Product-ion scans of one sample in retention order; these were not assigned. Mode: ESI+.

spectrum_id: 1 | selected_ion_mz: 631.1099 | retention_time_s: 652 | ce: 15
| m/z | intensity |
| ---: | ---: |
| 233.063 | 12.8 |
| 260.303 | 9.9 |
| 340.244 | 8.9 |
| 370.083 | 10.3 |
| 504.222 | 8.5 |
| 542.670 | 10.7 |
| 569.765 | 9.5 |
| 573.224 | 12.8 |
| 631.104 | 100.0 |
| 631.116 | 57.3 |

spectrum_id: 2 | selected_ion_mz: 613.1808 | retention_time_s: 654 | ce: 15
| m/z | intensity |
| ---: | ---: |
| 267.002 | 58.8 |
| 267.998 | 53.9 |
| 278.827 | 100.0 |
| 296.100 | 38.2 |
| 301.108 | 41.2 |
| 357.059 | 55.9 |
| 358.063 | 58.9 |
| 358.069 | 42.5 |
| 403.981 | 45.1 |
| 505.935 | 42.2 |

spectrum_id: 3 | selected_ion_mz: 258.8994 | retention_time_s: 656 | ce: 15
| m/z | intensity |
| ---: | ---: |
| 105.855 | 92.3 |
| 150.109 | 48.7 |
| 159.102 | 61.5 |
| 160.078 | 48.7 |
| 161.118 | 41.0 |
| 174.106 | 43.2 |
| 176.143 | 100.0 |
| 183.090 | 48.7 |
| 191.215 | 51.3 |
| 203.832 | 74.4 |

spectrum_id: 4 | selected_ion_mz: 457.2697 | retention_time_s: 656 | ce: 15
| m/z | intensity |
| ---: | ---: |
| 120.004 | 62.7 |
| 187.037 | 36.8 |
| 202.190 | 36.8 |
| 322.153 | 36.8 |
| 322.915 | 81.6 |
| 326.193 | 39.5 |
| 354.103 | 92.1 |
| 372.062 | 94.7 |
| 400.254 | 84.2 |
| 453.934 | 100.0 |

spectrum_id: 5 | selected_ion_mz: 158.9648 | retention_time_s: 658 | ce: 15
| m/z | intensity |
| ---: | ---: |
| 121.039 | 34.4 |
| 122.074 | 36.4 |
| 136.086 | 43.6 |
| 143.071 | 30.9 |
| 146.084 | 63.6 |
| 146.097 | 45.5 |
| 147.093 | 100.0 |

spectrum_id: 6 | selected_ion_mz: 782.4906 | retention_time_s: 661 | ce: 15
| m/z | intensity |
| ---: | ---: |
| 228.970 | 51.1 |
| 258.902 | 97.8 |
| 344.861 | 100.0 |
| 407.369 | 62.2 |
| 461.725 | 44.4 |
| 512.845 | 53.3 |
| 573.224 | 46.7 |
| 577.494 | 80.0 |
| 648.565 | 46.7 |
| 717.438 | 51.1 |

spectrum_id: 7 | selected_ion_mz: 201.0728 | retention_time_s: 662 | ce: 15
| m/z | intensity |
| ---: | ---: |
| 145.089 | 79.2 |
| 161.079 | 70.9 |
| 164.097 | 62.5 |
| 172.073 | 100.0 |
| 175.122 | 62.5 |
| 188.118 | 62.5 |
| 189.125 | 83.3 |

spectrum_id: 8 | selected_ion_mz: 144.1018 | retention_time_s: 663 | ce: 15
| m/z | intensity |
| ---: | ---: |
| 102.001 | 33.3 |
| 103.955 | 100.0 |
| 104.038 | 61.0 |
| 105.953 | 40.5 |
| 119.141 | 33.3 |
| 125.932 | 57.1 |
| 132.033 | 39.4 |
| 132.065 | 63.6 |
| 139.984 | 92.9 |
| 144.105 | 81.0 |

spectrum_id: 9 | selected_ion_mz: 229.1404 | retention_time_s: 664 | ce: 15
| m/z | intensity |
| ---: | ---: |
| 109.114 | 42.6 |
| 115.053 | 42.0 |
| 123.067 | 38.9 |
| 161.097 | 38.9 |
| 162.099 | 59.3 |
| 174.106 | 63.0 |
| 174.128 | 100.0 |
| 204.151 | 53.7 |
| 215.114 | 50.0 |
| 229.141 | 42.0 |

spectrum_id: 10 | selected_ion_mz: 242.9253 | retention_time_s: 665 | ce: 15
| m/z | intensity |
| ---: | ---: |
| 120.052 | 61.7 |
| 124.090 | 89.4 |
| 134.075 | 40.1 |
| 141.068 | 40.4 |
| 142.062 | 70.2 |
| 148.088 | 42.6 |
| 156.080 | 61.7 |
| 212.055 | 100.0 |
| 212.107 | 34.0 |
| 226.125 | 46.8 |

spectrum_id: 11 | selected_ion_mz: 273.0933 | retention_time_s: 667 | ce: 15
| m/z | intensity |
| ---: | ---: |
| 105.086 | 100.0 |
| 127.071 | 66.7 |
| 151.903 | 48.3 |
| 173.149 | 43.3 |
| 203.006 | 53.3 |
| 205.105 | 50.0 |
| 212.848 | 55.0 |
| 214.140 | 85.0 |
| 247.039 | 55.0 |
| 257.995 | 55.0 |

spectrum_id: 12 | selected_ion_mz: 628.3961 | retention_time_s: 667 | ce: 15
| m/z | intensity |
| ---: | ---: |
| 265.874 | 57.0 |
| 394.003 | 51.9 |
| 425.961 | 59.5 |
| 478.661 | 48.1 |
| 598.254 | 59.5 |
| 598.399 | 100.0 |
| 598.881 | 48.1 |
| 612.388 | 40.5 |
| 628.391 | 63.3 |
| 628.402 | 83.8 |

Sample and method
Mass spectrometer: Waters SYNAPT G2-S
